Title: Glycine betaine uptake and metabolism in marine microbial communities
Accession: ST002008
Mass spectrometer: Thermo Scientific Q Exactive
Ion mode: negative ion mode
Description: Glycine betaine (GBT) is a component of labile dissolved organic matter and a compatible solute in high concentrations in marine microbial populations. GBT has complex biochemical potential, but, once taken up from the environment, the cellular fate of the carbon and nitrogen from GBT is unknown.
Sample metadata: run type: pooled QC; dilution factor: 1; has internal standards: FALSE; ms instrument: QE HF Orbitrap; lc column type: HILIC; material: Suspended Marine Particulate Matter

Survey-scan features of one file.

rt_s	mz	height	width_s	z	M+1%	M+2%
531	74.0235	9.1e4	7	-	-	-
531	161.0825	8.3e4	9	-	-	-
532	145.0511	6.4e5	11	-	-	-
532	60.9815	4.4e5	9	-	-	-
532	133.0510	2.8e5	17	-	-	-
532	122.0349	2.3e5	15	-	-	-
532	227.9999	1.5e5	15	-	-	-
532	63.9995	1.1e5	9	-	-	-
532	225.0893	1.1e5	10	-	-	-
532	178.8582	8.8e4	31	-	-	-
533	60.8696	4.9e5	16	-	-	-
533	120.0557	4.7e5	7	-	-	-
533	162.8417	4.4e5	4	-	-	-
533	164.8386	4.0e5	4	-	-	-
533	60.9667	3.9e5	23	-	-	-
533	131.0353	3.9e5	10	-	-	-
533	61.0167	3.7e5	8	-	-	-
533	171.0669	3.7e5	11	-	-	-
533	121.0509	3.5e5	10	-	-	-
533	118.0400	3.2e5	19	-	-	-
533	157.0511	3.2e5	17	-	-	-
533	159.9047	2.9e5	18	-	-	-
533	186.0780	2.7e5	19	-	-	-
533	166.8352	2.3e5	4	-	-	-
533	175.0619	2.3e5	19	-	-	-
533	208.9343	2.1e5	17	-	-	-
533	147.0667	2.0e5	33	-	-	-
533	144.0558	1.7e5	28	-	-	-
533	172.0623	1.6e5	18	-	-	-
533	198.0781	1.6e5	32	-	-	-
533	180.8590	1.5e5	28	-	-	-
533	177.0774	1.3e5	7	-	-	-
533	119.0240	1.1e5	8	-	-	-
533	187.0619	1.0e5	22	-	-	-
533	246.8065	1.0e5	16	-	-	-
533	133.0397	9.8e4	7	-	-	-
534	163.0617	2.7e5	10	-	-	-
534	107.0240	1.8e5	26	-	-	-
534	173.0461	1.1e5	14	-	-	-
534	256.0594	7.9e4	5	-	-	-
534	165.0776	7.3e4	7	-	-	-
535	97.0396	1.1e5	6	-	-	-
535	117.0183	9.6e4	11	-	-	-
536	156.0424	1.3e5	7	-	-	-
536	202.0730	1.2e5	13	-	-	-
536	174.8604	8.2e4	39	-	-	-
536	186.8821	6.4e4	12	-	-	-
537	130.0401	3.0e5	22	-	-	-
537	212.9478	2.4e5	26	-	-	-
537	108.9363	1.7e5	46	-	-	-
537	188.8792	8.2e4	27	-	-	-
538	188.8475	1.3e5	17	-	-	-
538	61.0367	1.0e5	4	-	-	-
538	115.0391	1.0e5	12	-	-	-
538	270.7982	8.8e4	18	-	-	-
538	129.0911	7.8e4	14	-	-	-
539	158.9082	1.3e5	21	-	-	-
539	60.9740	1.2e5	16	-	-	-
539	116.0244	1.0e5	11	-	-	-
539	306.7626	8.1e4	11	-	-	-
540	141.0005	7.2e4	20	-	-	-
541	264.7812	1.0e5	15	-	-	-
542	61.0358	2.4e5	9	-	-	-
542	61.0043	1.3e5	17	-	-	-
542	60.9787	1.2e5	23	-	-	-
542	214.9449	1.1e5	23	-	-	-
542	136.8621	3.5e5	72	-	-	-
542	61.0098	1.1e5	8	-	-	-
542	74.9607	1.1e5	48	-	-	-
542	202.8280	1.1e5	19	-	-	-
542	137.8909	8.8e4	26	-	-	-
542	177.0774	8.2e4	8	-	-	-
542	101.0233	7.7e4	12	-	-	-
542	74.0235	7.3e4	7	-	-	-
543	268.8012	1.3e5	19	-	-	-
543	289.0698	1.3e5	13	-	-	-
543	146.0715	9.7e4	28	-	-	-
543	248.8037	9.6e4	15	-	-	-
543	260.7872	8.3e4	17	-	-	-
543	185.0825	8.1e4	8	-	-	-
543	136.8799	7.7e4	12	-	-	-
543	113.9228	5.7e4	8	-	-	-
543	137.9396	5.3e4	11	-	-	-
544	61.0273	1.8e5	15	-	-	-
544	201.1129	1.7e5	10	-	-	-
544	60.9570	1.5e5	9	-	-	-
544	199.1699	8.0e4	30	-	-	-
544	250.9216	7.5e4	11	-	-	-
545	96.9210	2.8e5	60	-	-	-
546	204.8250	1.4e5	29	-	-	-
546	184.0621	6.1e4	12	-	-	-
547	111.0553	9.2e4	13	-	-	-
547	173.8282	6.8e4	19	-	-	-
547	146.0239	6.5e4	18	-	-	-
547	133.0397	5.8e4	7	-	-	-
548	262.7841	1.4e5	20	-	-	-
548	206.8219	9.6e4	14	-	-	-
548	108.0192	8.2e4	10	-	-	-
548	137.0347	6.8e4	18	-	-	-
549	60.8697	3.8e5	13	-	-	-
